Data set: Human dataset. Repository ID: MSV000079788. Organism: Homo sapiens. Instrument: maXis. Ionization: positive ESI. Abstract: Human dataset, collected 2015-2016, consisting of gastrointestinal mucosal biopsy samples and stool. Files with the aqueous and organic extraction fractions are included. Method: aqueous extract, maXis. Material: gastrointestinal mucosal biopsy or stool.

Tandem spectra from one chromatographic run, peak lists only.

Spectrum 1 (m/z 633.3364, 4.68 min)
m/z 180.1028, i 35.7 / m/z 268.1150, i 9.8 / m/z 305.1848, i 25.8 / m/z 343.1651, i 100.0 / m/z 344.1713, i 33.7 / m/z 391.1820, i 9.7 / m/z 467.2391, i 10.9 / m/z 630.3253, i 18.2 / m/z 631.3181, i 18.2 / m/z 633.3334, i 70.6.

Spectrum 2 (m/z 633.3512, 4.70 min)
m/z 133.0867, i 6.0 / m/z 166.0852, i 10.5 / m/z 180.1025, i 14.5 / m/z 305.1873, i 12.9 / m/z 343.1642, i 100.0 / m/z 344.1692, i 25.1 / m/z 467.2372, i 6.7 / m/z 510.2218, i 7.0 / m/z 511.2299, i 8.1 / m/z 630.3266, i 7.2.

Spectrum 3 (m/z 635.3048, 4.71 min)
m/z 133.0846, i 6.7 / m/z 180.1015, i 11.7 / m/z 305.1856, i 7.0 / m/z 343.1643, i 100.0 / m/z 344.1700, i 32.5 / m/z 466.2359, i 5.7 / m/z 510.2222, i 5.4 / m/z 511.2251, i 4.8 / m/z 633.3352, i 13.6 / m/z 635.3067, i 16.5.

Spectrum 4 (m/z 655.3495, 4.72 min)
m/z 166.0872, i 13.5 / m/z 180.1023, i 18.4 / m/z 305.1883, i 7.6 / m/z 484.2451, i 9.1 / m/z 485.2456, i 7.4 / m/z 635.3061, i 7.9 / m/z 652.3414, i 13.2 / m/z 652.8422, i 11.5 / m/z 653.3409, i 18.7 / m/z 655.3513, i 100.0.

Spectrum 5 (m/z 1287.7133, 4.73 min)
m/z 180.0999, i 22.7 / m/z 182.0879, i 11.7 / m/z 305.1807, i 8.6 / m/z 307.1578, i 8.8 / m/z 365.1366, i 9.2 / m/z 534.2104, i 8.9 / m/z 637.2734, i 8.7 / m/z 714.3410, i 8.4 / m/z 963.4215, i 7.4 / m/z 1287.7117, i 100.0.

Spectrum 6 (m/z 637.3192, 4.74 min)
m/z 343.1653, i 32.6 / m/z 344.1731, i 100.0 / m/z 345.1758, i 19.4 / m/z 346.1777, i 2.6 / m/z 468.2482, i 3.5 / m/z 469.2558, i 21.4 / m/z 470.2599, i 7.6 / m/z 512.2379, i 12.4 / m/z 513.2413, i 4.2 / m/z 637.3227, i 49.8.

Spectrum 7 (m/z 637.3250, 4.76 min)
m/z 271.1440, i 2.7 / m/z 343.1667, i 53.6 / m/z 344.1748, i 100.0 / m/z 345.1769, i 33.1 / m/z 346.1782, i 3.4 / m/z 469.2569, i 23.4 / m/z 470.2602, i 7.0 / m/z 512.2394, i 17.1 / m/z 513.2414, i 5.4 / m/z 637.3242, i 47.6.

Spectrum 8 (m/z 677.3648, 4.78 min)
m/z 120.0819, i 9.2 / m/z 166.0874, i 9.1 / m/z 180.1016, i 20.5 / m/z 291.1662, i 8.6 / m/z 305.1871, i 9.5 / m/z 481.2585, i 8.7 / m/z 674.3518, i 17.5 / m/z 674.8613, i 10.6 / m/z 675.3558, i 14.8 / m/z 677.3599, i 100.0.

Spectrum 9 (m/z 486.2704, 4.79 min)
m/z 178.0987, i 2.6 / m/z 180.1014, i 2.6 / m/z 182.0922, i 5.6 / m/z 196.1076, i 3.1 / m/z 343.1763, i 8.9 / m/z 345.1442, i 3.8 / m/z 361.1872, i 100.0 / m/z 362.1889, i 21.1 / m/z 363.1905, i 3.3 / m/z 486.2688, i 29.8.

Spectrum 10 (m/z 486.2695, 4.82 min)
m/z 180.1018, i 5.4 / m/z 182.0916, i 5.9 / m/z 343.1757, i 10.0 / m/z 345.1443, i 5.6 / m/z 359.1972, i 12.7 / m/z 360.1971, i 5.9 / m/z 361.1871, i 100.0 / m/z 362.1906, i 22.2 / m/z 484.2884, i 6.8 / m/z 486.2700, i 29.1.

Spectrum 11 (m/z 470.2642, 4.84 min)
m/z 126.0912, i 4.0 / m/z 166.0861, i 18.0 / m/z 178.0857, i 5.1 / m/z 180.1018, i 10.8 / m/z 285.1585, i 13.4 / m/z 327.1697, i 4.2 / m/z 344.1717, i 17.7 / m/z 345.1807, i 100.0 / m/z 346.1824, i 22.3 / m/z 470.2635, i 41.5.

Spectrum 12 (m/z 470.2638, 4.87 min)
m/z 156.0764, i 5.4 / m/z 166.0862, i 12.1 / m/z 178.0864, i 6.2 / m/z 180.1014, i 15.3 / m/z 182.0912, i 11.9 / m/z 285.1599, i 10.5 / m/z 344.1714, i 19.8 / m/z 345.1797, i 100.0 / m/z 346.1826, i 24.6 / m/z 470.2638, i 37.4.

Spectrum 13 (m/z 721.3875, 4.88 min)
m/z 180.1016, i 8.8 / m/z 267.1222, i 5.4 / m/z 345.1442, i 5.8 / m/z 349.1808, i 5.5 / m/z 482.2538, i 5.2 / m/z 593.3264, i 5.5 / m/z 718.3736, i 17.4 / m/z 718.8809, i 13.5 / m/z 719.3829, i 9.1 / m/z 721.3898, i 100.0.

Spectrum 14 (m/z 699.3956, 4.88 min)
m/z 133.0863, i 80.4 / m/z 166.0864, i 65.6 / m/z 168.1014, i 37.5 / m/z 177.1112, i 43.4 / m/z 180.1037, i 100.0 / m/z 273.1571, i 38.8 / m/z 361.1747, i 39.3 / m/z 395.1871, i 55.2 / m/z 696.3667, i 62.9 / m/z 697.3627, i 48.1.

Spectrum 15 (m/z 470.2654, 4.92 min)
m/z 126.0914, i 3.8 / m/z 166.0863, i 9.0 / m/z 180.1020, i 5.9 / m/z 272.1520, i 2.9 / m/z 285.1599, i 4.4 / m/z 344.1724, i 6.0 / m/z 345.1818, i 100.0 / m/z 346.1840, i 19.2 / m/z 347.1873, i 2.9 / m/z 470.2649, i 46.2.

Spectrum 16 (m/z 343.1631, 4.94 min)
m/z 105.0709, i 23.8 / m/z 130.0692, i 30.1 / m/z 138.0585, i 20.2 / m/z 167.0924, i 25.7 / m/z 175.0745, i 21.1 / m/z 180.1021, i 24.0 / m/z 184.0770, i 20.0 / m/z 206.0819, i 20.7 / m/z 341.1568, i 26.2 / m/z 343.1653, i 100.0.

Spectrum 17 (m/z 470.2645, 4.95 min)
m/z 126.0910, i 4.9 / m/z 166.0859, i 13.2 / m/z 180.1019, i 7.0 / m/z 194.0793, i 3.3 / m/z 285.1598, i 4.7 / m/z 344.1730, i 5.8 / m/z 345.1814, i 100.0 / m/z 346.1837, i 19.6 / m/z 347.1867, i 3.9 / m/z 470.2646, i 54.5.

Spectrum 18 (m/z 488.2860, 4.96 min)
m/z 110.0705, i 4.8 / m/z 168.1019, i 2.5 / m/z 178.0972, i 26.2 / m/z 180.1018, i 6.1 / m/z 184.1077, i 7.5 / m/z 196.1084, i 100.0 / m/z 197.1104, i 9.9 / m/z 345.1436, i 5.5 / m/z 361.1884, i 2.8 / m/z 488.2859, i 21.3.

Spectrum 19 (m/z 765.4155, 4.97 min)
m/z 133.0854, i 7.4 / m/z 180.1015, i 12.6 / m/z 305.1765, i 7.3 / m/z 321.1786, i 15.1 / m/z 481.2635, i 8.3 / m/z 525.2852, i 8.9 / m/z 593.3283, i 7.7 / m/z 762.3995, i 13.9 / m/z 762.9163, i 12.4 / m/z 765.4152, i 100.0.

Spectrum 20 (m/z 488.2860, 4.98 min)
m/z 110.0700, i 4.2 / m/z 168.1015, i 3.5 / m/z 178.0974, i 25.2 / m/z 180.1017, i 8.4 / m/z 184.1082, i 5.7 / m/z 196.1081, i 100.0 / m/z 197.1109, i 9.5 / m/z 345.1422, i 7.1 / m/z 474.3556, i 5.3 / m/z 488.2853, i 20.3.

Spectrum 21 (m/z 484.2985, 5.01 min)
m/z 110.0715, i 35.0 / m/z 156.0756, i 42.2 / m/z 178.0970, i 31.2 / m/z 196.1077, i 85.4 / m/z 345.1457, i 19.6 / m/z 359.1611, i 42.0 / m/z 359.1924, i 33.4 / m/z 361.1854, i 23.1 / m/z 438.2973, i 18.6 / m/z 484.2985, i 100.0.

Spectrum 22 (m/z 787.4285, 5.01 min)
m/z 177.1104, i 9.6 / m/z 180.1021, i 20.5 / m/z 261.1112, i 9.5 / m/z 441.1756, i 10.4 / m/z 470.2675, i 11.4 / m/z 784.4238, i 20.9 / m/z 784.9235, i 16.6 / m/z 785.3849, i 9.7 / m/z 785.4335, i 12.6 / m/z 787.4275, i 100.0.

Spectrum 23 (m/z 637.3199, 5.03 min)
m/z 343.1300, i 23.5 / m/z 343.1631, i 32.0 / m/z 344.1727, i 59.5 / m/z 345.1747, i 12.9 / m/z 484.2426, i 36.6 / m/z 510.2224, i 100.0 / m/z 511.2266, i 36.1 / m/z 512.2358, i 13.4 / m/z 635.3047, i 42.1 / m/z 637.3190, i 30.0.

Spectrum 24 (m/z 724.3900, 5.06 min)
m/z 180.1008, i 5.3 / m/z 303.1693, i 3.1 / m/z 307.1286, i 3.7 / m/z 474.2225, i 32.3 / m/z 475.2267, i 8.0 / m/z 476.2303, i 3.2 / m/z 599.3057, i 66.5 / m/z 600.3104, i 23.0 / m/z 601.3117, i 4.7 / m/z 724.3899, i 100.0.

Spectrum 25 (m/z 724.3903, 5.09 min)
m/z 180.1013, i 5.6 / m/z 309.1444, i 3.7 / m/z 470.2599, i 3.3 / m/z 474.2234, i 29.1 / m/z 475.2264, i 8.9 / m/z 599.3079, i 73.9 / m/z 600.3096, i 23.0 / m/z 601.3152, i 4.6 / m/z 722.3707, i 3.2 / m/z 724.3900, i 100.0.

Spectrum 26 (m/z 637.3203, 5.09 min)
m/z 343.1317, i 15.2 / m/z 343.1639, i 44.6 / m/z 344.1726, i 100.0 / m/z 345.1751, i 23.5 / m/z 469.2565, i 19.2 / m/z 484.2438, i 36.2 / m/z 510.2208, i 43.8 / m/z 511.2231, i 14.5 / m/z 635.3049, i 20.3 / m/z 637.3212, i 46.1.

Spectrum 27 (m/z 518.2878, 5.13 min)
m/z 166.0867, i 33.0 / m/z 180.1023, i 20.9 / m/z 357.1809, i 22.3 / m/z 375.1900, i 77.4 / m/z 376.1938, i 17.8 / m/z 398.3409, i 29.5 / m/z 500.2753, i 100.0 / m/z 501.2768, i 35.8 / m/z 502.2796, i 11.8 / m/z 518.2871, i 25.5.

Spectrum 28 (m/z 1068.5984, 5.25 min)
m/z 470.2637, i 8.5 / m/z 471.2693, i 2.1 / m/z 593.3317, i 5.3 / m/z 595.3483, i 100.0 / m/z 596.3519, i 38.3 / m/z 597.3525, i 10.9.

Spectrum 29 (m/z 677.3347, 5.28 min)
m/z 180.1014, i 93.9 / m/z 249.1261, i 45.7 / m/z 324.1072, i 71.7 / m/z 342.1198, i 74.7 / m/z 416.2158, i 65.9 / m/z 431.1799, i 100.0 / m/z 433.1913, i 44.2 / m/z 500.2385, i 46.9 / m/z 516.2372, i 63.5 / m/z 532.2629, i 45.4.

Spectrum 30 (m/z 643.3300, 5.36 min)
m/z 180.1012, i 100.0 / m/z 303.1710, i 80.2 / m/z 377.1688, i 40.5 / m/z 466.2343, i 49.4 / m/z 484.2407, i 68.9 / m/z 485.2478, i 42.3 / m/z 498.2623, i 53.5 / m/z 500.2385, i 47.9 / m/z 502.2557, i 55.3 / m/z 518.2440, i 91.0.

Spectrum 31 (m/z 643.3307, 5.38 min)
m/z 126.0893, i 49.6 / m/z 180.1004, i 88.0 / m/z 303.1685, i 60.2 / m/z 377.1671, i 52.3 / m/z 395.1855, i 46.2 / m/z 466.2281, i 52.4 / m/z 484.2437, i 100.0 / m/z 500.2409, i 55.5 / m/z 502.2521, i 90.2 / m/z 518.2499, i 48.1.

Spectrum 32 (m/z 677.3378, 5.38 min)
m/z 168.0998, i 52.6 / m/z 180.1019, i 76.4 / m/z 228.0849, i 45.1 / m/z 273.1591, i 44.4 / m/z 324.1075, i 49.3 / m/z 416.2173, i 61.9 / m/z 482.2266, i 43.2 / m/z 500.2379, i 70.7 / m/z 518.2471, i 100.0 / m/z 519.2516, i 40.5.

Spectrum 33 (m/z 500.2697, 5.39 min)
m/z 166.0835, i 24.2 / m/z 168.1026, i 23.4 / m/z 180.1025, i 48.2 / m/z 184.0735, i 30.4 / m/z 241.1268, i 22.1 / m/z 245.1655, i 20.2 / m/z 331.1263, i 23.3 / m/z 345.1447, i 100.0 / m/z 346.1516, i 31.4 / m/z 375.1553, i 39.1.

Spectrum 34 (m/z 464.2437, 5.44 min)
m/z 144.0788, i 39.9 / m/z 166.0847, i 32.7 / m/z 180.1019, i 100.0 / m/z 220.0942, i 36.1 / m/z 266.1048, i 47.4 / m/z 294.0970, i 43.7 / m/z 308.1100, i 34.6 / m/z 431.2702, i 33.2 / m/z 447.2375, i 33.8 / m/z 464.2421, i 46.7.

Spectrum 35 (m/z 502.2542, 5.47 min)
m/z 120.0822, i 25.4 / m/z 151.0377, i 29.5 / m/z 168.1009, i 32.8 / m/z 180.1020, i 100.0 / m/z 210.1140, i 53.5 / m/z 257.1248, i 24.8 / m/z 303.1682, i 27.5 / m/z 345.1447, i 94.6 / m/z 470.2266, i 44.7 / m/z 484.1870, i 23.9.

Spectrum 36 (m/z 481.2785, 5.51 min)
m/z 99.0448, i 56.1 / m/z 165.0926, i 45.9 / m/z 173.1312, i 51.7 / m/z 180.1019, i 78.2 / m/z 187.1142, i 44.7 / m/z 205.1208, i 45.5 / m/z 359.1599, i 52.7 / m/z 367.2260, i 63.3 / m/z 427.2416, i 60.7 / m/z 463.2691, i 100.0.

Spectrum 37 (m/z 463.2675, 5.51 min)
m/z 126.0928, i 49.4 / m/z 144.0767, i 37.9 / m/z 152.0587, i 38.9 / m/z 166.0856, i 34.6 / m/z 180.1019, i 100.0 / m/z 293.1104, i 50.6 / m/z 294.1045, i 45.3 / m/z 432.2166, i 47.7 / m/z 461.2283, i 42.5 / m/z 463.2635, i 42.2.

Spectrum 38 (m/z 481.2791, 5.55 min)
m/z 135.1210, i 38.5 / m/z 180.0994, i 100.0 / m/z 182.1162, i 55.5 / m/z 185.1279, i 39.3 / m/z 269.1549, i 36.3 / m/z 287.2012, i 44.0 / m/z 358.1620, i 34.4 / m/z 359.1624, i 73.8 / m/z 427.2409, i 36.8 / m/z 437.3087, i 39.3.

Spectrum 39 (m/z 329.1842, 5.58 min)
m/z 122.0980, i 6.3 / m/z 148.0746, i 14.9 / m/z 182.1165, i 10.9 / m/z 204.0985, i 8.9 / m/z 207.1314, i 6.5 / m/z 220.0666, i 6.3 / m/z 238.0875, i 7.7 / m/z 239.0851, i 6.2 / m/z 269.1233, i 5.6 / m/z 329.1837, i 100.0.

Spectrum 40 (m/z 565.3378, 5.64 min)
m/z 299.1714, i 16.8 / m/z 300.1826, i 11.9 / m/z 315.1700, i 42.1 / m/z 316.1732, i 12.7 / m/z 394.2122, i 20.8 / m/z 422.2422, i 100.0 / m/z 423.2483, i 49.6 / m/z 424.2564, i 27.6 / m/z 547.3279, i 24.5 / m/z 563.3484, i 18.2.

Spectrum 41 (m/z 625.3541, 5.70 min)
m/z 344.1732, i 14.0 / m/z 377.1697, i 13.8 / m/z 423.2477, i 10.5 / m/z 468.2468, i 31.9 / m/z 469.2528, i 12.7 / m/z 540.0062, i 17.5 / m/z 593.3306, i 23.1 / m/z 594.3340, i 10.2 / m/z 622.0286, i 100.0 / m/z 623.0306, i 42.1.

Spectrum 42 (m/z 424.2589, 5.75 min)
m/z 180.1044, i 13.3 / m/z 225.1389, i 8.8 / m/z 227.1528, i 9.4 / m/z 241.1639, i 12.4 / m/z 271.1432, i 8.7 / m/z 285.1606, i 20.0 / m/z 299.1751, i 18.2 / m/z 300.1820, i 100.0 / m/z 301.1869, i 16.8 / m/z 424.2589, i 8.3.

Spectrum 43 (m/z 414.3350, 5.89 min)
m/z 136.1062, i 19.5 / m/z 147.1153, i 21.5 / m/z 180.1038, i 42.1 / m/z 197.1394, i 20.8 / m/z 213.1564, i 26.9 / m/z 273.2183, i 27.9 / m/z 292.1243, i 22.8 / m/z 344.1765, i 19.5 / m/z 412.3037, i 22.3 / m/z 414.3324, i 100.0.

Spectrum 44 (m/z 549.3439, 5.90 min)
m/z 299.1767, i 48.9 / m/z 300.1843, i 100.0 / m/z 301.1871, i 17.9 / m/z 424.2597, i 12.2 / m/z 425.2665, i 20.4 / m/z 426.2711, i 8.0 / m/z 549.3438, i 31.2.

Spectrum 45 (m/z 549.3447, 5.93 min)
m/z 299.1765, i 48.4 / m/z 300.1844, i 100.0 / m/z 301.1873, i 19.5 / m/z 424.2589, i 11.6 / m/z 425.2659, i 19.4 / m/z 426.2706, i 6.0 / m/z 549.3437, i 32.3.

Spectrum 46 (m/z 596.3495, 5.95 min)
m/z 180.1014, i 35.2 / m/z 300.1807, i 15.5 / m/z 301.1868, i 10.4 / m/z 345.1806, i 61.2 / m/z 346.1832, i 15.5 / m/z 468.2390, i 11.1 / m/z 470.2635, i 100.0 / m/z 471.2699, i 29.1 / m/z 594.3402, i 10.2 / m/z 596.3491, i 26.8.

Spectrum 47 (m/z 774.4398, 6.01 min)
m/z 180.1025, i 25.4 / m/z 345.1815, i 6.2 / m/z 357.1795, i 42.2 / m/z 358.1850, i 14.2 / m/z 470.2621, i 9.3 / m/z 482.2654, i 23.4 / m/z 483.2692, i 6.6 / m/z 649.3593, i 64.6 / m/z 650.3610, i 24.5 / m/z 774.4412, i 100.0.

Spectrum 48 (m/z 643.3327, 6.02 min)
m/z 180.1018, i 58.6 / m/z 210.1122, i 51.6 / m/z 275.1732, i 45.0 / m/z 291.1697, i 74.6 / m/z 303.1693, i 100.0 / m/z 335.1961, i 32.6 / m/z 432.2132, i 42.5 / m/z 500.2375, i 42.4 / m/z 518.2471, i 40.8 / m/z 643.3275, i 41.1.

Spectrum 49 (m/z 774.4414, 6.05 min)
m/z 180.1018, i 33.9 / m/z 345.1824, i 13.5 / m/z 357.1801, i 62.6 / m/z 358.1794, i 19.9 / m/z 470.2621, i 13.1 / m/z 482.2677, i 19.0 / m/z 490.3486, i 14.7 / m/z 649.3585, i 63.0 / m/z 650.3609, i 20.8 / m/z 774.4404, i 100.0.

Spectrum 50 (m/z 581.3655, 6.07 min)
m/z 180.1035, i 18.3 / m/z 299.1751, i 19.4 / m/z 300.1814, i 57.2 / m/z 422.2419, i 32.3 / m/z 423.2456, i 26.7 / m/z 424.2588, i 100.0 / m/z 425.2614, i 46.5 / m/z 548.3213, i 11.7 / m/z 549.3401, i 69.1 / m/z 550.3504, i 23.5.

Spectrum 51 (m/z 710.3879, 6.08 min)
m/z 180.1017, i 100.0 / m/z 305.1881, i 11.9 / m/z 343.1642, i 23.8 / m/z 344.1654, i 10.2 / m/z 404.2154, i 43.4 / m/z 405.2191, i 17.8 / m/z 418.1458, i 12.4 / m/z 431.1801, i 12.2 / m/z 585.3067, i 37.1 / m/z 710.3909, i 16.5.

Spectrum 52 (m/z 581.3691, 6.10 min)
m/z 180.1007, i 42.3 / m/z 299.1730, i 20.8 / m/z 300.1815, i 56.8 / m/z 301.1874, i 15.6 / m/z 422.2447, i 27.1 / m/z 423.2505, i 15.6 / m/z 424.2565, i 100.0 / m/z 425.2631, i 43.7 / m/z 549.3433, i 85.6 / m/z 550.3463, i 18.6.

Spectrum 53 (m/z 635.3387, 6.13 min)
m/z 168.0672, i 6.2 / m/z 180.1016, i 100.0 / m/z 202.0828, i 7.5 / m/z 305.1838, i 4.7 / m/z 327.1671, i 4.4 / m/z 331.1615, i 27.7 / m/z 332.1686, i 4.5 / m/z 347.1610, i 53.2 / m/z 470.2646, i 10.6 / m/z 635.3407, i 6.3.

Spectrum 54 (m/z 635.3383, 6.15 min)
m/z 148.0719, i 7.0 / m/z 168.0645, i 6.9 / m/z 180.1015, i 100.0 / m/z 202.0814, i 12.9 / m/z 331.1636, i 40.2 / m/z 332.1650, i 8.1 / m/z 347.1595, i 39.1 / m/z 470.2642, i 12.1 / m/z 510.1389, i 6.4 / m/z 635.3459, i 8.5.

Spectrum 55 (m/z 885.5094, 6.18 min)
m/z 180.1019, i 6.7 / m/z 343.1649, i 14.6 / m/z 468.2471, i 11.9 / m/z 591.3160, i 11.6 / m/z 593.3323, i 6.6 / m/z 594.3339, i 6.6 / m/z 760.4247, i 19.9 / m/z 761.4277, i 10.3 / m/z 883.4933, i 16.7 / m/z 885.5098, i 100.0.

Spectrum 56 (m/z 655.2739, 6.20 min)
m/z 126.0943, i 1.6 / m/z 180.1044, i 4.7 / m/z 291.1679, i 1.8 / m/z 303.1708, i 2.6 / m/z 309.1804, i 2.7 / m/z 482.2196, i 2.1 / m/z 510.2164, i 1.6 / m/z 596.2585, i 2.3 / m/z 607.3083, i 2.0 / m/z 655.2739, i 100.0.

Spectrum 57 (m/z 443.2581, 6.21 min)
m/z 108.0802, i 23.7 / m/z 126.0908, i 30.8 / m/z 150.0956, i 16.4 / m/z 152.0662, i 27.4 / m/z 166.0861, i 17.4 / m/z 180.1012, i 40.6 / m/z 255.1457, i 17.2 / m/z 343.1660, i 100.0 / m/z 344.1665, i 41.0 / m/z 345.1783, i 16.6.

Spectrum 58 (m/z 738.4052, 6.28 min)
m/z 126.0927, i 3.2 / m/z 180.1016, i 100.0 / m/z 181.1051, i 13.7 / m/z 293.1834, i 4.0 / m/z 305.1863, i 14.3 / m/z 306.1871, i 3.1 / m/z 309.1453, i 5.8 / m/z 434.2277, i 35.0 / m/z 435.2290, i 8.8 / m/z 595.3480, i 3.2.

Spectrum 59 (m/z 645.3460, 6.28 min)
m/z 126.0917, i 9.7 / m/z 180.1020, i 100.0 / m/z 181.1050, i 14.6 / m/z 275.1761, i 10.6 / m/z 303.1682, i 17.5 / m/z 304.1744, i 8.4 / m/z 305.1859, i 8.6 / m/z 414.2037, i 7.2 / m/z 500.2263, i 7.6 / m/z 645.3485, i 6.7.

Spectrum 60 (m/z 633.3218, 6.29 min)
m/z 168.1029, i 13.1 / m/z 180.1013, i 56.4 / m/z 303.1703, i 12.8 / m/z 315.1682, i 100.0 / m/z 331.1568, i 23.1 / m/z 341.1491, i 11.5 / m/z 347.1613, i 21.8 / m/z 510.1348, i 14.8 / m/z 631.3026, i 16.2 / m/z 633.3215, i 58.7.

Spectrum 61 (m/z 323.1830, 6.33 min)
m/z 137.0822, i 16.0 / m/z 167.0922, i 15.4 / m/z 179.1028, i 13.2 / m/z 180.0996, i 18.3 / m/z 183.1202, i 15.8 / m/z 195.1157, i 16.1 / m/z 196.1358, i 40.8 / m/z 241.1527, i 16.5 / m/z 317.1233, i 13.5 / m/z 323.1830, i 100.0.

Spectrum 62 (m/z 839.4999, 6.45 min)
m/z 180.1012, i 52.0 / m/z 194.1157, i 40.6 / m/z 298.1685, i 27.2 / m/z 422.2430, i 68.9 / m/z 423.2532, i 26.7 / m/z 547.3245, i 87.2 / m/z 548.3266, i 50.7 / m/z 590.3408, i 27.5 / m/z 837.5158, i 27.5 / m/z 839.5036, i 100.0.

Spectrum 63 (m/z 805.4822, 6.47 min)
m/z 148.1118, i 20.4 / m/z 180.1020, i 87.3 / m/z 181.1053, i 15.2 / m/z 209.1281, i 27.5 / m/z 305.1852, i 54.4 / m/z 388.2229, i 25.9 / m/z 501.3071, i 19.3 / m/z 513.3071, i 100.0 / m/z 514.3062, i 35.6 / m/z 617.3275, i 12.1.

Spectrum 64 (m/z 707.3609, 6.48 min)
m/z 180.1014, i 10.9 / m/z 290.1009, i 16.9 / m/z 397.1731, i 8.8 / m/z 439.1791, i 16.4 / m/z 457.1931, i 17.7 / m/z 522.2596, i 8.8 / m/z 564.2656, i 11.2 / m/z 582.2809, i 42.3 / m/z 583.2776, i 13.5 / m/z 707.3640, i 100.0.

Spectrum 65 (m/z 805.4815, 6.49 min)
m/z 148.1114, i 22.2 / m/z 180.1011, i 87.2 / m/z 181.1041, i 13.2 / m/z 209.1289, i 27.1 / m/z 305.1861, i 34.7 / m/z 388.2242, i 23.5 / m/z 501.3065, i 22.6 / m/z 513.3071, i 100.0 / m/z 514.3071, i 31.6 / m/z 617.3303, i 10.2.

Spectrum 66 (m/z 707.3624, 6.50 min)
m/z 180.1011, i 17.2 / m/z 290.1008, i 11.0 / m/z 439.1864, i 13.7 / m/z 457.1966, i 11.9 / m/z 458.2014, i 8.6 / m/z 582.2808, i 29.9 / m/z 583.2780, i 15.2 / m/z 584.2874, i 7.2 / m/z 595.3448, i 10.3 / m/z 707.3616, i 100.0.

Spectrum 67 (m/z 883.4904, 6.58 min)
m/z 180.1006, i 48.7 / m/z 466.2334, i 41.7 / m/z 468.2487, i 29.5 / m/z 591.3151, i 35.5 / m/z 593.3358, i 36.5 / m/z 595.3463, i 23.9 / m/z 758.4072, i 39.1 / m/z 760.4318, i 32.3 / m/z 881.4827, i 53.0 / m/z 883.4895, i 100.0.

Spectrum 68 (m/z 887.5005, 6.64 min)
m/z 168.1015, i 52.9 / m/z 180.1019, i 97.8 / m/z 468.2559, i 89.6 / m/z 490.3591, i 70.4 / m/z 593.3328, i 94.2 / m/z 595.3529, i 48.4 / m/z 617.3221, i 44.1 / m/z 759.4049, i 44.1 / m/z 883.5107, i 100.0 / m/z 885.5078, i 83.1.

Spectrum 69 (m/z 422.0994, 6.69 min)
m/z 130.0683, i 14.7 / m/z 166.0860, i 16.0 / m/z 258.0314, i 26.2 / m/z 286.0266, i 100.0 / m/z 287.0297, i 25.8 / m/z 288.0240, i 34.0 / m/z 295.1435, i 37.5 / m/z 296.1461, i 11.2 / m/z 318.0533, i 31.2 / m/z 320.0481, i 9.8.

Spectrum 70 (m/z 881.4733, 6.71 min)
m/z 120.0808, i 20.5 / m/z 180.1021, i 29.6 / m/z 305.1862, i 16.7 / m/z 316.2027, i 18.2 / m/z 464.2189, i 100.0 / m/z 465.2204, i 45.8 / m/z 589.3024, i 75.8 / m/z 590.3100, i 20.5 / m/z 593.3387, i 24.5 / m/z 881.4789, i 45.3.

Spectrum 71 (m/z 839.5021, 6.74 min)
m/z 129.1001, i 25.3 / m/z 180.1030, i 100.0 / m/z 402.1902, i 18.9 / m/z 420.1987, i 21.3 / m/z 545.2861, i 25.4 / m/z 546.2861, i 26.8 / m/z 595.3475, i 22.0 / m/z 716.4435, i 22.0 / m/z 717.4476, i 20.1 / m/z 839.4996, i 93.6.

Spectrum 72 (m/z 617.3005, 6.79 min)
m/z 148.0750, i 100.0 / m/z 149.0799, i 15.1 / m/z 166.0850, i 46.2 / m/z 167.0929, i 13.6 / m/z 180.1013, i 28.5 / m/z 273.1591, i 32.7 / m/z 283.1434, i 15.4 / m/z 291.1676, i 13.7 / m/z 301.1519, i 53.0 / m/z 447.2087, i 14.2.

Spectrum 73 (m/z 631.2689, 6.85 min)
m/z 180.1004, i 37.0 / m/z 285.1589, i 36.8 / m/z 297.1207, i 45.3 / m/z 311.1432, i 23.1 / m/z 444.1896, i 25.2 / m/z 462.1993, i 74.1 / m/z 488.1711, i 45.7 / m/z 489.1731, i 25.7 / m/z 506.1786, i 100.0 / m/z 507.1761, i 26.3.

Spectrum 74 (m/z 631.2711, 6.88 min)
m/z 166.0852, i 45.1 / m/z 180.1000, i 46.0 / m/z 283.1092, i 29.5 / m/z 285.1581, i 62.6 / m/z 368.1299, i 27.2 / m/z 446.2079, i 32.2 / m/z 462.1995, i 61.5 / m/z 464.2064, i 33.3 / m/z 488.1689, i 100.0 / m/z 506.1802, i 89.8.

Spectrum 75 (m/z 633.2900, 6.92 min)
m/z 180.1019, i 40.0 / m/z 285.1593, i 51.5 / m/z 299.1366, i 33.0 / m/z 311.1401, i 24.5 / m/z 345.1447, i 100.0 / m/z 420.2263, i 25.2 / m/z 446.2064, i 52.6 / m/z 447.2135, i 26.5 / m/z 464.2159, i 61.1 / m/z 506.1803, i 22.3.

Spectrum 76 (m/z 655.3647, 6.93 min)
m/z 126.0911, i 6.2 / m/z 162.0911, i 6.5 / m/z 168.1028, i 7.5 / m/z 180.0983, i 8.9 / m/z 202.0841, i 5.3 / m/z 206.0800, i 9.8 / m/z 220.0947, i 6.3 / m/z 238.1067, i 100.0 / m/z 239.1104, i 18.1 / m/z 653.2584, i 18.9.

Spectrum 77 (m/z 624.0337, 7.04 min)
m/z 393.9697, i 3.3 / m/z 415.9720, i 2.0 / m/z 455.9869, i 2.0 / m/z 475.9920, i 2.7 / m/z 477.9896, i 4.8 / m/z 540.0049, i 11.6 / m/z 541.0089, i 2.2 / m/z 558.0132, i 3.8 / m/z 622.0282, i 100.0 / m/z 624.0319, i 3.5.

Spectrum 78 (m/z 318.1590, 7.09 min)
m/z 105.0662, i 13.9 / m/z 121.0888, i 22.4 / m/z 180.1018, i 96.3 / m/z 181.1022, i 12.7 / m/z 204.0310, i 18.2 / m/z 206.0487, i 100.0 / m/z 222.0436, i 14.0 / m/z 224.0607, i 42.3 / m/z 242.0726, i 19.8 / m/z 277.1291, i 13.8.

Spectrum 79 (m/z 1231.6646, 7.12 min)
m/z 331.1305, i 8.0 / m/z 349.1406, i 11.2 / m/z 367.1557, i 6.1 / m/z 456.2159, i 16.8 / m/z 510.2268, i 55.3 / m/z 511.2303, i 14.3 / m/z 635.3121, i 100.0 / m/z 636.3141, i 37.5 / m/z 637.3109, i 9.5 / m/z 1231.6664, i 76.7.

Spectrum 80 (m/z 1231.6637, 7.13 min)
m/z 180.1018, i 6.9 / m/z 331.1334, i 7.7 / m/z 349.1463, i 8.6 / m/z 367.1506, i 7.3 / m/z 456.2158, i 10.2 / m/z 510.2264, i 45.2 / m/z 511.2300, i 9.7 / m/z 635.3090, i 100.0 / m/z 636.3115, i 29.2 / m/z 1231.6658, i 66.2.

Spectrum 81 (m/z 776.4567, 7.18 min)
m/z 126.0906, i 8.9 / m/z 180.1022, i 100.0 / m/z 181.1067, i 12.0 / m/z 303.1687, i 3.9 / m/z 305.1835, i 11.2 / m/z 359.1969, i 19.3 / m/z 360.1989, i 6.3 / m/z 484.2802, i 87.0 / m/z 485.2834, i 28.8 / m/z 595.3473, i 4.0.

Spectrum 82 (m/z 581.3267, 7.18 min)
m/z 151.0429, i 5.3 / m/z 420.2280, i 8.0 / m/z 421.2264, i 8.4 / m/z 422.2371, i 15.0 / m/z 456.2449, i 8.0 / m/z 507.2566, i 6.0 / m/z 523.3223, i 6.2 / m/z 563.3169, i 19.8 / m/z 564.3180, i 6.9 / m/z 581.3281, i 100.0.

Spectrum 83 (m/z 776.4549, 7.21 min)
m/z 126.0915, i 3.3 / m/z 180.1019, i 90.8 / m/z 181.1067, i 14.1 / m/z 303.1697, i 8.8 / m/z 305.1847, i 11.7 / m/z 359.1952, i 23.1 / m/z 360.1993, i 6.8 / m/z 484.2792, i 100.0 / m/z 485.2832, i 24.8 / m/z 486.2852, i 7.6.

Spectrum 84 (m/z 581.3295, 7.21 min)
m/z 180.1021, i 12.4 / m/z 184.1117, i 5.6 / m/z 286.1411, i 5.7 / m/z 363.2195, i 7.2 / m/z 421.2280, i 9.8 / m/z 422.2360, i 5.7 / m/z 563.3130, i 16.2 / m/z 579.3303, i 7.9 / m/z 579.3617, i 7.2 / m/z 581.3276, i 100.0.

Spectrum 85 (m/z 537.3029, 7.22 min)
m/z 165.0937, i 12.5 / m/z 175.1546, i 8.8 / m/z 180.1004, i 12.6 / m/z 181.1041, i 10.3 / m/z 439.3271, i 10.2 / m/z 519.2917, i 18.5 / m/z 534.4109, i 8.5 / m/z 535.3167, i 16.7 / m/z 535.3898, i 18.0 / m/z 537.3016, i 100.0.

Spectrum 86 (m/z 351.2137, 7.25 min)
m/z 143.0956, i 16.6 / m/z 180.0979, i 15.0 / m/z 206.0682, i 11.9 / m/z 207.1754, i 11.6 / m/z 211.0982, i 11.8 / m/z 214.1671, i 12.2 / m/z 233.1021, i 12.6 / m/z 234.2124, i 12.2 / m/z 282.9602, i 13.7 / m/z 351.2137, i 100.0.

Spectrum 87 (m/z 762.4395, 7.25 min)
m/z 136.0736, i 9.5 / m/z 162.0946, i 7.3 / m/z 166.0872, i 16.9 / m/z 180.1016, i 98.3 / m/z 181.1043, i 21.4 / m/z 305.1865, i 12.5 / m/z 345.1803, i 42.6 / m/z 346.1804, i 14.8 / m/z 470.2617, i 100.0 / m/z 471.2678, i 39.8.

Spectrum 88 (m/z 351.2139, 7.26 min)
m/z 119.0893, i 10.7 / m/z 155.0833, i 10.8 / m/z 163.0751, i 11.3 / m/z 213.1281, i 12.8 / m/z 215.1046, i 10.5 / m/z 241.1342, i 11.8 / m/z 245.0969, i 15.6 / m/z 278.2417, i 18.1 / m/z 336.2964, i 10.5 / m/z 351.2125, i 100.0.

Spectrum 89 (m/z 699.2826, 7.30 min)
m/z 168.0993, i 10.2 / m/z 180.1014, i 22.5 / m/z 308.1249, i 18.7 / m/z 414.2668, i 9.3 / m/z 557.1907, i 9.9 / m/z 562.2578, i 28.5 / m/z 563.2617, i 29.0 / m/z 564.2678, i 16.7 / m/z 697.4797, i 11.8 / m/z 699.2825, i 100.0.

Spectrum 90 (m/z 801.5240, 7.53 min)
m/z 411.2507, i 100.0 / m/z 412.2537, i 29.1 / m/z 413.2657, i 97.8 / m/z 414.2694, i 21.2 / m/z 415.2710, i 2.6.

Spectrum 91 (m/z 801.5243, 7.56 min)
m/z 391.2857, i 2.1 / m/z 411.2502, i 84.9 / m/z 412.2530, i 21.6 / m/z 413.2658, i 100.0 / m/z 414.2686, i 21.4 / m/z 415.2718, i 3.2 / m/z 431.2721, i 2.3.

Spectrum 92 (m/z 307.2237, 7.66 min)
m/z 201.0939, i 21.7 / m/z 202.0957, i 24.1 / m/z 209.1052, i 35.3 / m/z 210.1170, i 35.4 / m/z 216.1151, i 70.2 / m/z 217.1213, i 32.0 / m/z 223.1227, i 36.8 / m/z 237.1199, i 40.7 / m/z 246.1260, i 100.0 / m/z 276.1355, i 41.2.

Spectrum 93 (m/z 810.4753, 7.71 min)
m/z 178.0853, i 10.1 / m/z 196.0953, i 40.5 / m/z 201.1647, i 7.5 / m/z 205.1966, i 9.3 / m/z 337.2371, i 7.8 / m/z 354.1193, i 100.0 / m/z 355.1219, i 24.1 / m/z 372.1284, i 30.6 / m/z 439.3518, i 8.8 / m/z 810.4751, i 75.5.

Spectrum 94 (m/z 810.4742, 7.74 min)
m/z 189.1628, i 17.0 / m/z 196.0966, i 43.2 / m/z 201.1621, i 12.5 / m/z 205.1942, i 17.7 / m/z 354.1158, i 85.4 / m/z 355.1220, i 19.6 / m/z 372.1259, i 55.2 / m/z 439.3531, i 14.2 / m/z 808.4993, i 15.2 / m/z 810.4753, i 100.0.

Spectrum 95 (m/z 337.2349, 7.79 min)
m/z 119.0833, i 26.4 / m/z 177.1717, i 12.4 / m/z 180.1022, i 16.7 / m/z 201.1528, i 16.9 / m/z 206.0509, i 14.6 / m/z 224.0847, i 13.7 / m/z 225.1646, i 16.9 / m/z 280.2699, i 13.5 / m/z 335.2206, i 16.9 / m/z 337.2370, i 100.0.

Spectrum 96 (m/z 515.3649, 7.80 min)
m/z 161.1384, i 10.1 / m/z 180.0979, i 11.8 / m/z 429.2339, i 10.3 / m/z 431.2467, i 8.0 / m/z 445.2267, i 8.3 / m/z 447.2387, i 8.2 / m/z 465.2545, i 10.2 / m/z 487.3749, i 10.7 / m/z 513.3497, i 20.8 / m/z 515.3683, i 100.0.

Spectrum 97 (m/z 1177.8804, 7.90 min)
m/z 339.2683, i 6.6 / m/z 357.2809, i 100.0 / m/z 358.2826, i 31.2 / m/z 359.2855, i 3.9 / m/z 375.2896, i 20.3 / m/z 376.2925, i 5.3 / m/z 393.2992, i 2.4 / m/z 767.5784, i 2.9 / m/z 785.5916, i 17.0 / m/z 786.5945, i 7.6.

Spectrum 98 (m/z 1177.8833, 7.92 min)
m/z 339.2685, i 5.9 / m/z 357.2808, i 100.0 / m/z 358.2824, i 29.0 / m/z 359.2848, i 3.2 / m/z 375.2897, i 19.5 / m/z 376.2925, i 4.8 / m/z 767.5796, i 2.3 / m/z 785.5909, i 13.5 / m/z 786.5940, i 6.3.

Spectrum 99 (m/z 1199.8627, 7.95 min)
m/z 413.2653, i 26.8 / m/z 414.2695, i 7.4 / m/z 415.2819, i 100.0 / m/z 416.2849, i 27.2 / m/z 417.2863, i 4.6 / m/z 433.2917, i 8.4 / m/z 805.5554, i 2.8 / m/z 807.5715, i 18.4 / m/z 808.5731, i 11.3 / m/z 809.5752, i 2.9.

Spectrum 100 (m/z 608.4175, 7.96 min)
m/z 247.1694, i 9.1 / m/z 357.2781, i 100.0 / m/z 358.2810, i 34.2 / m/z 413.2360, i 10.1 / m/z 429.2307, i 16.1 / m/z 430.2352, i 10.9 / m/z 431.2461, i 43.4 / m/z 432.2480, i 14.9 / m/z 447.2409, i 17.1 / m/z 449.2579, i 35.7.
